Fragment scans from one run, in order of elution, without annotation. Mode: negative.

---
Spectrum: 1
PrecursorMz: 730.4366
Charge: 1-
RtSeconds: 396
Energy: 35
mz: [110.9120,111.8913,124.0286,212.1281,219.8101,454.6989,462.2852,463.2856,464.2842,554.3334,594.3804,596.3829,686.4319]
intensity: [11,10,11,14,16,16,23,24,33,49,21,53,100]

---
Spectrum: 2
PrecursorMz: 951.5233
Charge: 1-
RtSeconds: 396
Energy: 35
mz: [97.0767,105.0098,112.9849,160.9798,175.0857,180.9117,248.9599,260.9854,410.9997,432.6660]
intensity: [15,22,100,27,26,26,38,28,31,38]

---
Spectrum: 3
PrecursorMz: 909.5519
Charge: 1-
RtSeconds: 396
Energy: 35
mz: [93.0588,97.8544,112.9849,162.8490,283.0027,450.8695,497.2415,602.3907,713.5583,789.5677,813.9147]
intensity: [19,19,100,30,35,43,44,42,91,42,36]

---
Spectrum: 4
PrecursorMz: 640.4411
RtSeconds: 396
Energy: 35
mz: [251.8855,264.2254,288.8748,360.0811,451.3758,547.5118]
intensity: [63,58,59,59,100,63]

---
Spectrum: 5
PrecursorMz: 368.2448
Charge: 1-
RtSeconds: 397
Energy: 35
mz: [79.0686,104.9539,108.0921,199.0447,207.1962,224.0759,296.0971,324.0916]
intensity: [14,17,14,26,14,48,60,100]

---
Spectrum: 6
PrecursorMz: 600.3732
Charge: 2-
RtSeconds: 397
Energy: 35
mz: [147.2855,147.2937,147.3039,147.3132,147.3234,147.3312,173.4079,284.8101,424.5406,464.2728,508.3273,554.3255,554.3682,962.2763]
intensity: [19,20,30,62,20,21,100,16,18,43,24,18,42,18]

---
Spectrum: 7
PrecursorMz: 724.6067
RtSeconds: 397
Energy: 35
mz: [88.0748,135.8331,235.9141,263.2389,314.7074,373.3752,541.5038,625.4027,660.5972,675.6086]
intensity: [19,19,21,22,26,21,24,19,100,26]

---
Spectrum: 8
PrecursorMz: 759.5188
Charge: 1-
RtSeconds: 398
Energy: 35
mz: [84.0571,114.1250,129.0890,154.9188,306.8018,534.4882,539.3375,601.6826,714.5483]
intensity: [14,19,24,25,36,40,31,34,100]

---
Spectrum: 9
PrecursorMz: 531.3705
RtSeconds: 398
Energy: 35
mz: [79.8822,84.0086,174.9556,189.7786,212.8811,278.8790,291.2183,301.0269,317.3689,327.7494,361.9784,440.0180,459.1806,519.2593]
intensity: [78,100,72,60,67,63,71,77,60,60,62,60,66,69]

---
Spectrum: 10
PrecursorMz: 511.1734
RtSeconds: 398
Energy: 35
mz: [99.9761,101.0449,102.9562,112.9848,174.1097,212.8045,225.9980,238.9307,246.2683,306.9166,315.0609,333.0718,448.1990,465.1685]
intensity: [15,17,63,25,15,15,20,45,16,31,34,100,15,79]

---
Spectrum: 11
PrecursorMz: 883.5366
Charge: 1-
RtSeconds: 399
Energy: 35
mz: [112.9850,113.9449,130.8911,140.8637,153.8889,166.0098,170.1356,174.1376,231.7895,427.3211,442.7924,470.1739,628.5048,809.5955]
intensity: [100,33,39,39,34,35,34,36,48,44,44,46,41,43]

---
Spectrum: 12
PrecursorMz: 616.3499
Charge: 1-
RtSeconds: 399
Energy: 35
mz: [88.9477,90.0101,104.9288,246.9517,309.9686,325.2816,327.2853,463.2888,480.2956,481.2979,553.3449,571.3471]
intensity: [8,7,9,9,9,8,8,10,28,100,9,76]

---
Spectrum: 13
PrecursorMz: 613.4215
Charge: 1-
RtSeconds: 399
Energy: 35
mz: [96.0817,198.9737,344.8487,582.9148]
intensity: [84,91,98,100]

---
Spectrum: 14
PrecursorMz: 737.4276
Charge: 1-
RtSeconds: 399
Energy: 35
mz: [94.1110,100.9330,104.0266,115.9199,158.9745,186.9634,248.2734,306.0715,341.3257,369.3703,417.0626,565.2602,687.5431]
intensity: [16,76,15,56,100,20,25,24,26,24,27,26,40]

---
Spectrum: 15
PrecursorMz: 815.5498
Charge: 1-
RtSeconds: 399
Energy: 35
mz: [90.0014,112.9849,175.0555,203.0509,207.0866,220.9464,434.2885,568.1293,687.5412]
intensity: [13,100,22,24,27,24,35,28,38]

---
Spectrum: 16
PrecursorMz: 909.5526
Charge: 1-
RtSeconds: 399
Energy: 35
mz: [93.9393,98.9724,105.0017,105.0259,112.9848,168.8333,186.9248,594.2862,798.3566,808.2488]
intensity: [49,42,50,48,80,73,78,91,96,100]

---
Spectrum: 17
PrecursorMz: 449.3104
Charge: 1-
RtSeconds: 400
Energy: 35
mz: [118.1295,123.0059,137.0964,181.0861,229.2179,266.2065,275.1466,277.1005,384.3043,393.8547]
intensity: [23,27,27,100,24,31,26,24,31,29]

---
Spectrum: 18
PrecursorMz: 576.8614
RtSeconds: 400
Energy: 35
mz: [76.0340,104.9101,170.8813,174.9551,212.0755,304.9125,326.1249,434.4091]
intensity: [12,14,14,62,13,100,13,12]

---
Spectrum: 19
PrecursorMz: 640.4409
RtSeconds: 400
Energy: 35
mz: [104.8847,216.8481,221.1426,312.2554,351.8051,385.6502,404.1271,472.3167,576.2339]
intensity: [92,93,82,78,89,89,100,90,82]

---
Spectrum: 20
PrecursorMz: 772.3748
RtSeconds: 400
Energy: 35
mz: [100.9330,115.9201,154.1955,158.9746,179.0052,186.8263,208.9330,220.8076,229.2670,375.2362,462.2845,482.0523,594.3815,726.4783]
intensity: [18,9,7,22,9,8,7,8,8,9,62,9,100,48]

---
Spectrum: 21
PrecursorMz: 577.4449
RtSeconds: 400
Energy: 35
mz: [77.9656,137.0963,151.9624,174.9549,181.0858,304.9117,427.8731,451.3771]
intensity: [3,10,3,10,66,12,3,100]

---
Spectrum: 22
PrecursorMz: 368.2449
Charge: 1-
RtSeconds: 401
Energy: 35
mz: [83.0062,199.0442,224.0761,236.1400,249.8481,251.9976,296.0969,324.0916,345.8790]
intensity: [19,29,51,17,17,30,41,100,17]

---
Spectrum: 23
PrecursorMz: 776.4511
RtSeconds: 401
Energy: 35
mz: [87.0080,97.0952,112.9501,153.0039,163.1905,290.0869,356.7783,382.0655,776.4515]
intensity: [24,12,16,19,21,45,29,30,100]

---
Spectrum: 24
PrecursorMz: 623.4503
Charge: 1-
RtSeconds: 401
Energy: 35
mz: [174.9554,269.7798,313.7460,408.0723,485.8825,549.3269,600.8856]
intensity: [77,100,82,80,94,84,91]

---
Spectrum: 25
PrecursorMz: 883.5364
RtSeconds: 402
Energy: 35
mz: [106.0992,112.9851,118.8510,187.8547,193.9586,218.9602,277.8443,321.9493,345.8449,453.2301,663.7425]
intensity: [58,95,51,65,67,76,83,86,95,100,91]

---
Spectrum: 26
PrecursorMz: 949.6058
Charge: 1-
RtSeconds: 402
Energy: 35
mz: [153.1165,241.2160,252.7699,281.2472,397.1323,545.4685,564.4506,620.5560]
intensity: [20,50,20,100,27,22,28,24]

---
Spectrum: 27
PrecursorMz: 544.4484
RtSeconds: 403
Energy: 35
mz: [72.0310,153.1931,184.0427,241.9357,263.1913,368.9211,375.2378,391.2339,480.2954,498.3063]
intensity: [6,6,11,6,7,6,8,10,94,100]

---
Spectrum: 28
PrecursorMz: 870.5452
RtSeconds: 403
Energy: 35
mz: [92.9614,104.9207,112.9850,129.0958,135.0839,148.0656,151.8633,152.0289,158.2011,205.9749,345.8018,471.9461,693.3256,785.0575]
intensity: [41,47,93,46,55,65,61,68,56,69,76,87,100,75]

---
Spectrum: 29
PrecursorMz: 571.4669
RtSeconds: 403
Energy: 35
mz: [126.9525,173.9726,278.7135,345.3788,391.4494,393.2329,397.0330,525.3301]
intensity: [52,59,67,56,54,57,55,100]

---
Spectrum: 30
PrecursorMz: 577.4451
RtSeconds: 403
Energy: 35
mz: [105.0345,160.8363,174.9550,181.0860,196.1225,209.8366,304.9127,451.3780,463.6954]
intensity: [28,24,82,65,29,34,100,81,26]

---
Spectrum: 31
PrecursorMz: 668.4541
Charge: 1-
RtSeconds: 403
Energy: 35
mz: [100.9330,115.9200,158.9746,164.9250,290.0250,316.7023]
intensity: [68,52,100,11,8,9]

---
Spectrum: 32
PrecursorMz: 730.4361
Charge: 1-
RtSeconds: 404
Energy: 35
mz: [111.9977,121.9836,124.0463,150.1653,333.7306,403.0670,462.2834,463.2856,464.2846,522.8394,554.3350,596.3829,633.3533,686.4309]
intensity: [11,14,14,14,19,23,26,34,34,17,33,40,19,100]

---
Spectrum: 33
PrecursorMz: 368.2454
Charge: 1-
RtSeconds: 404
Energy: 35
mz: [81.9630,142.1743,142.8553,156.9978,183.0500,199.0442,224.0760,296.0974,324.0916]
intensity: [18,20,21,31,40,35,78,59,100]

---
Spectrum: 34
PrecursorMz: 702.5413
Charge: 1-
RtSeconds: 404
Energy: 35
mz: [112.9855,141.0219,152.9958,242.8916,398.2287,467.4813,702.5475]
intensity: [15,13,15,14,17,14,100]

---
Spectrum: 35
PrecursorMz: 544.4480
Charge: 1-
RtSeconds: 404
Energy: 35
mz: [146.9419,343.0244,463.5019,482.2961,500.3096]
intensity: [64,71,70,100,79]

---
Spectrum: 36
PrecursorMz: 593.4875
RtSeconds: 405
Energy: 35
mz: [84.0085,99.0081,135.8197,165.8835,207.7811,211.9596,277.1430,369.2994,411.1668,439.2177,489.4399,508.4687,513.1432,547.4333]
intensity: [100,39,28,27,32,27,79,33,31,27,31,45,30,36]

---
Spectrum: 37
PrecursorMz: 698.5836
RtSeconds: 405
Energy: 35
mz: [96.8713,104.9757,365.1792,397.0383]
intensity: [96,99,100,99]

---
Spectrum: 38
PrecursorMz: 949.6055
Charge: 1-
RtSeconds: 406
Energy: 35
mz: [99.0712,104.9770,135.8909,161.1245,202.1622,232.0138,235.9113,241.2159,281.2473,379.1219,413.9427,509.9721,531.1719,855.7007]
intensity: [10,15,15,16,17,18,22,31,100,19,20,25,22,22]

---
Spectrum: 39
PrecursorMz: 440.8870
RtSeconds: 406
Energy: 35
mz: [112.9508,146.9605,174.9552,188.8277,298.9636,304.9125]
intensity: [13,29,100,15,15,96]

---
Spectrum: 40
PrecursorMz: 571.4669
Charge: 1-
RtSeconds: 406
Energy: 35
mz: [174.9550,182.8767,184.8880,248.2929,375.6971,406.7969,546.1191]
intensity: [100,71,78,72,73,64,91]

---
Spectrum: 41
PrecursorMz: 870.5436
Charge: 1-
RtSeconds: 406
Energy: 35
mz: [91.9014,95.9104,112.9850,127.0834,150.0899,161.8307,182.0299,259.7895,317.8668,560.8412]
intensity: [39,42,100,75,60,60,68,78,76,86]

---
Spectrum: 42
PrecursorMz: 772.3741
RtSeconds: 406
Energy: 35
mz: [100.9331,115.9199,158.9744,199.8089,205.0764,321.7609,324.3108,367.3563,462.2841,523.4852,549.4991,594.3814,661.0027,726.4785]
intensity: [11,13,15,8,10,10,9,10,56,10,9,100,9,61]

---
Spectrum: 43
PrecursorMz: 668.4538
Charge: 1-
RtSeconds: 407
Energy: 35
mz: [100.9331,115.9201,158.9748]
intensity: [88,46,100]

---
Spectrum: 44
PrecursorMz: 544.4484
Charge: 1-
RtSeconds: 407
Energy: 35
mz: [82.0770,184.0427,268.0003,375.2373,391.2336,462.2852,480.2953,498.3062,544.4493]
intensity: [6,7,7,9,9,10,71,100,39]

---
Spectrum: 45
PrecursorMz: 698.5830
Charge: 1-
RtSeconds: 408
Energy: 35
mz: [89.9571,153.9450,156.0952,165.1537,205.9525,363.9428,457.4448,471.5456,602.1813,613.3962,631.9058,695.7320]
intensity: [89,72,77,81,67,73,81,74,75,100,80,87]

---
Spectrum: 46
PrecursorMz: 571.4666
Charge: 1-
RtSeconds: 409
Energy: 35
mz: [84.0919,111.1108,151.0416,266.7924,387.6651,393.2345,394.9482,481.2963,525.3295]
intensity: [46,44,53,46,59,57,50,56,100]

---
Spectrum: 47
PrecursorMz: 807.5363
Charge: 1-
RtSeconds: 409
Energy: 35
mz: [102.9561,104.0008,113.9361,200.0263,286.6861,350.1963,404.2314,627.5178,628.5196,629.3232,629.5211,689.5588,761.4201,761.6183]
intensity: [47,12,11,17,14,18,15,19,28,32,73,50,100,64]

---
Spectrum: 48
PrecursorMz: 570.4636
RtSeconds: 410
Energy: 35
mz: [81.9049,204.2294,266.8146,305.0244,391.2330,392.2348,425.6685,502.7445,524.3312]
intensity: [15,16,17,15,36,100,17,14,54]

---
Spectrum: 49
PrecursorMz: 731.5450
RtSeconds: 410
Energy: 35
mz: [92.1148,115.8383,174.9823,275.2830,350.1276,404.2761,462.2881,463.2902,552.3394,553.3407,555.3187,588.0573,595.3880,685.4377]
intensity: [6,6,6,6,6,6,36,74,17,69,6,6,51,100]

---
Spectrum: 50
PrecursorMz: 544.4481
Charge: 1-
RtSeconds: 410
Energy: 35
mz: [85.8743,93.0815,100.9099,184.0425,366.7611,375.2377,391.2327,415.6710,454.1458,480.2953,484.8499,498.3063,544.4478]
intensity: [5,4,5,10,5,11,8,4,5,58,5,100,11]

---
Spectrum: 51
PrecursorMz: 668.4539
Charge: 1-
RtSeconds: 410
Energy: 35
mz: [99.9242,100.9330,104.9836,115.9200,132.9469,152.0998,158.9747,169.1735,207.0697,277.1255,392.0688,392.1889,598.2115]
intensity: [9,76,12,42,8,8,100,8,8,8,9,9,9]

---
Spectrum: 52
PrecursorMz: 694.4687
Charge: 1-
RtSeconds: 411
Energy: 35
mz: [100.9329,115.9200,158.9745,226.0170,375.7367,543.8669,648.3342,648.5349]
intensity: [100,50,85,9,10,11,10,14]

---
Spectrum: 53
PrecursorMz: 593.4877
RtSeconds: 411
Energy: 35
mz: [104.9762,195.1389,195.1937,223.1330,247.1323,266.0785,291.1238,323.1484,496.2674,561.4123]
intensity: [10,13,13,58,25,19,16,100,13,14]

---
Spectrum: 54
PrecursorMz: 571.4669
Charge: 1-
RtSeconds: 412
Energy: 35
mz: [77.0043,98.0345,185.1252,255.1778,283.8838,375.1790,480.2954,526.3365]
intensity: [27,26,25,24,28,28,71,100]

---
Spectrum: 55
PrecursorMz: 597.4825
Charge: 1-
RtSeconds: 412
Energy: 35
mz: [89.0237,492.6993,512.3102,552.4971]
intensity: [61,61,49,100]

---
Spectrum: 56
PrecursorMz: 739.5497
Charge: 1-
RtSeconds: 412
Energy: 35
mz: [168.0420,221.1534,236.1043,260.1433,293.1749,350.9191,689.5573]
intensity: [19,5,5,3,4,3,100]

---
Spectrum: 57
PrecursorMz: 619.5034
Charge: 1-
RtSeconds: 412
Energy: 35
mz: [84.0085,104.9021,115.9038,135.9285,211.8358,483.2943,528.2915,534.4874,573.3480]
intensity: [100,19,18,15,19,20,21,48,39]

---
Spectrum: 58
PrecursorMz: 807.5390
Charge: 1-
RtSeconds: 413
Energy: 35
mz: [101.0989,102.9562,144.1699,151.1730,228.1919,318.3235,387.3196,571.0826,628.5206,629.3249,629.5198,689.5601,761.4189,761.6188]
intensity: [13,36,18,17,21,21,23,22,41,37,88,35,86,100]

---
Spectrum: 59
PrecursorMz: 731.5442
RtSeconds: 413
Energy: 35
mz: [84.9434,113.0245,158.8901,265.3167,366.7303,462.2888,463.2907,552.3397,553.3406,595.3875,666.3022,685.4374]
intensity: [6,11,7,6,7,24,48,18,69,46,8,100]

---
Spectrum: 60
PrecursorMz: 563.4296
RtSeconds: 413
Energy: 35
mz: [90.9663,111.0731,139.0757,156.8923,167.0701,191.0697,373.1229,422.7494,438.4250,488.5341,507.9596,517.2697,536.9736,563.4286]
intensity: [25,25,46,25,49,30,25,28,31,26,25,27,26,100]

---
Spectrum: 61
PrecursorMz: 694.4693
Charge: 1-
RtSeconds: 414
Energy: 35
mz: [100.9329,115.9200,158.9746]
intensity: [93,49,100]

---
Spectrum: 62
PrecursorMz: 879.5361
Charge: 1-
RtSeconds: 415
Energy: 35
mz: [104.9123,131.8369,141.0486,146.9604,174.9551,220.1361,438.1511,489.1707,498.0746,540.2482,543.5859,546.0096,631.8829,803.9349]
intensity: [22,22,19,45,100,24,25,28,26,27,31,28,30,27]

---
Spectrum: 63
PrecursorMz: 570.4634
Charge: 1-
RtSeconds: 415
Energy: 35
mz: [101.8799,311.8652,336.0098,391.2328,392.2347,394.4590,408.3349,434.8113,524.3315,570.4641]
intensity: [13,12,11,31,62,13,14,13,50,100]

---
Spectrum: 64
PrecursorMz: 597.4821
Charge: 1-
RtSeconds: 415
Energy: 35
mz: [80.0420,102.0887,112.0067,132.1146,212.1112,268.2163,365.8820,372.2581,552.4977,556.2075,565.9838]
intensity: [50,48,51,57,53,55,60,60,100,54,59]

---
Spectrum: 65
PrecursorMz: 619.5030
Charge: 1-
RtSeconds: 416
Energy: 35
mz: [84.0084,117.8921,180.1926,278.9137,282.7828,473.9586,534.4865,573.3447]
intensity: [100,25,26,27,28,30,47,43]

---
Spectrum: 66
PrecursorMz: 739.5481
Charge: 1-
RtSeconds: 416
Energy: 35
mz: [122.9328,146.9087,163.7936,168.0421,175.9946,217.0627,236.1037,269.0257,311.7645,385.3531,391.8930,411.1164,440.9920,689.5566]
intensity: [12,11,12,17,12,11,18,13,15,13,12,13,13,100]

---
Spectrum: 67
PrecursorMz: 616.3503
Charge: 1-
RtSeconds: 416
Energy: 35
mz: [104.8848,136.0120,170.0629,206.2034,233.8326,269.1093,313.1789,375.2380,376.2404,480.2967,481.2978,555.3162,570.1713,571.3481]
intensity: [8,7,7,8,7,6,6,13,7,20,100,8,7,90]

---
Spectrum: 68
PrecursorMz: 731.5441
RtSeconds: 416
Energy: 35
mz: [138.9184,157.8152,186.1667,294.0648,350.6964,375.2394,462.2844,463.2913,531.9426,552.3361,553.3408,594.3839,595.3887,685.4379]
intensity: [8,7,8,7,9,9,14,52,8,18,58,14,55,100]

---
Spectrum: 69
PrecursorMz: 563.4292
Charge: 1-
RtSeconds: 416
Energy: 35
mz: [94.9167,100.9332,106.0334,139.0756,158.9747,161.8123,167.0702,183.1374,287.7266,288.3545,382.3677,424.9998,563.4294]
intensity: [9,15,10,49,20,12,28,11,10,12,11,11,100]

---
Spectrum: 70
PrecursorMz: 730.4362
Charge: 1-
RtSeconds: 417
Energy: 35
mz: [105.0005,108.8512,145.9618,180.7953,189.0192,210.9500,462.2850,554.3340,686.4311]
intensity: [14,19,20,20,25,25,31,79,100]

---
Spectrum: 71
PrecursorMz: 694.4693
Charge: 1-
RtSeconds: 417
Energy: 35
mz: [86.0991,87.1007,100.9329,102.9596,104.9480,115.9199,158.9744,213.9580,260.8309,293.7033,630.5187]
intensity: [6,6,69,6,7,58,100,6,5,6,7]

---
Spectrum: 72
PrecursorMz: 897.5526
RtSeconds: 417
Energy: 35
mz: [92.9098,99.9793,106.1443,112.9848,141.8518,157.1941,201.1830,214.9050,280.0135,508.5750,629.3282,701.5529,766.3387,893.5610]
intensity: [17,16,17,100,21,25,25,23,31,28,41,37,31,32]

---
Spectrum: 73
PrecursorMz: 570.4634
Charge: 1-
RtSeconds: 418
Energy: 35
mz: [105.0420,105.0457,124.0357,391.2321,392.2355,480.2959,496.6637,524.3302,570.4619]
intensity: [31,22,24,31,100,44,25,91,49]

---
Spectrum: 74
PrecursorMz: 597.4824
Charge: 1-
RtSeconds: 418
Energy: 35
mz: [122.8541,125.1315,227.0642,251.1977,310.2747,336.0898,414.2346,466.4346,499.5911,540.8763]
intensity: [72,66,68,73,100,71,86,74,91,73]

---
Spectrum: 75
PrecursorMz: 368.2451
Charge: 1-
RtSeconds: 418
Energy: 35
mz: [85.9613,105.0226,183.0486,187.9597,224.0759,226.2617,268.0656,277.8300,296.0968,324.0918,325.9917]
intensity: [21,20,24,20,75,22,32,23,91,100,20]

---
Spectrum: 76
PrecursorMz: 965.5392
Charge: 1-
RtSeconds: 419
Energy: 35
mz: [112.9847,152.0759,152.8725,170.1243,200.7836,222.2395,248.9592,258.2321,261.9610,309.7322,326.2361,438.3487,676.6972,730.5594]
intensity: [100,36,43,38,34,41,65,35,36,40,43,39,46,41]

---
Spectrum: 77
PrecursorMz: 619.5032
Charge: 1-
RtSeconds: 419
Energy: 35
mz: [79.0071,79.1148,128.1408,137.8447,149.1669,173.0710,185.7803,212.0719,327.6503,458.7224,542.4949,573.3462]
intensity: [56,65,68,62,66,73,59,64,76,65,73,100]

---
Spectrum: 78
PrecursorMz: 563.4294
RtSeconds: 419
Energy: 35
mz: [82.9149,100.9332,109.8975,131.8687,139.0757,167.0704,187.2273,394.0558,563.4294]
intensity: [36,50,35,33,62,34,33,36,100]

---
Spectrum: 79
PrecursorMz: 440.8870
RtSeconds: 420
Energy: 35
mz: [77.8803,81.9590,103.9149,146.9605,174.9552,203.8199,304.9129,314.2540]
intensity: [13,16,15,22,100,17,91,19]

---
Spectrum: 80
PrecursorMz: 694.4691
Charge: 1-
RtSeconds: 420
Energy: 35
mz: [81.0153,94.9641,100.9328,104.9360,112.9848,115.9198,158.9744,223.8128,427.6709,472.1234,515.9985,539.2143,632.2073]
intensity: [12,13,75,14,15,68,100,12,13,12,17,14,16]

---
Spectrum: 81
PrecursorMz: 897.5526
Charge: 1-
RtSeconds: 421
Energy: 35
mz: [112.9849,128.9056,130.9777,146.8501,150.1497,154.8091,174.8207,180.9726,315.9464,580.3779,701.5594,725.6481,774.5577,831.7731]
intensity: [100,14,13,12,11,16,13,24,15,16,59,16,17,18]

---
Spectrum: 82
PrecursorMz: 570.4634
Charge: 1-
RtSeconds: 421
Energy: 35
mz: [104.8868,104.8908,332.2379,336.0650,391.2325,392.2350,461.6639,524.3325,537.7234]
intensity: [14,15,15,14,54,100,15,50,15]

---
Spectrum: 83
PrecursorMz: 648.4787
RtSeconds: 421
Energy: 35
mz: [112.9849,134.0625,391.7194,480.2955,612.3953]
intensity: [100,23,26,79,36]

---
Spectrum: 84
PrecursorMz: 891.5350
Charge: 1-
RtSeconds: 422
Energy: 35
mz: [100.9773,108.9879,121.8795,153.1066,174.9552,178.1314,345.7758,414.7352,448.8975,723.7980]
intensity: [19,19,27,26,100,33,36,39,36,41]

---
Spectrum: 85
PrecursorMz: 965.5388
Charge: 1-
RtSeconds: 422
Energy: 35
mz: [104.9229,112.9849,135.0850,164.0686,173.8691,221.1120,407.2201,818.4338,834.3141]
intensity: [43,100,40,43,42,52,51,53,53]

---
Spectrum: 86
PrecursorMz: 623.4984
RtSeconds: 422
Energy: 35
mz: [123.9695,168.0136,181.9158,192.1657,203.9618,228.7842]
intensity: [82,82,100,94,83,78]

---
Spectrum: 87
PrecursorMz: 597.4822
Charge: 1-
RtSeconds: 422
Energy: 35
mz: [123.0191,160.9931,199.9803,260.3212,305.3135,313.8833,332.0570]
intensity: [97,82,86,100,95,92,93]

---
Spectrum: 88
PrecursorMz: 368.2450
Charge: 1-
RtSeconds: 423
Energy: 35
mz: [66.8877,71.9292,116.0757,224.0758,296.0968,324.0912]
intensity: [20,23,23,66,92,100]

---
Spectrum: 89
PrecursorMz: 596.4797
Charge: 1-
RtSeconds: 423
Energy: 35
mz: [247.1167,269.2728,287.8773,535.6038]
intensity: [77,100,93,97]

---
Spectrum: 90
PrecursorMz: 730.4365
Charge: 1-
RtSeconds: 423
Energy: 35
mz: [90.8950,96.8856,112.0793,197.2415,209.1831,420.5018,462.2879,463.2895,552.3354,553.3405,595.3871,633.2471,685.4377,698.4002]
intensity: [10,9,9,9,9,10,34,61,17,74,52,10,100,10]

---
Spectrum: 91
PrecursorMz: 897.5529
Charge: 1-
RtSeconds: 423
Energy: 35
mz: [93.0395,109.1018,110.0345,112.9849,122.9933,147.9169,238.8532,339.4131,575.8868,805.7835]
intensity: [19,19,18,100,23,27,35,36,41,37]

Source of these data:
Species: Homo sapiens
Acquired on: Obitrap ID-X Tribrid
Sample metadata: material: tibial bone; clinical group: deceased body donor; decomposition stage: Fresh; time: 2-10 days (fresh, pre-placement); method: HILIC, negative ESI, metabolomics
Data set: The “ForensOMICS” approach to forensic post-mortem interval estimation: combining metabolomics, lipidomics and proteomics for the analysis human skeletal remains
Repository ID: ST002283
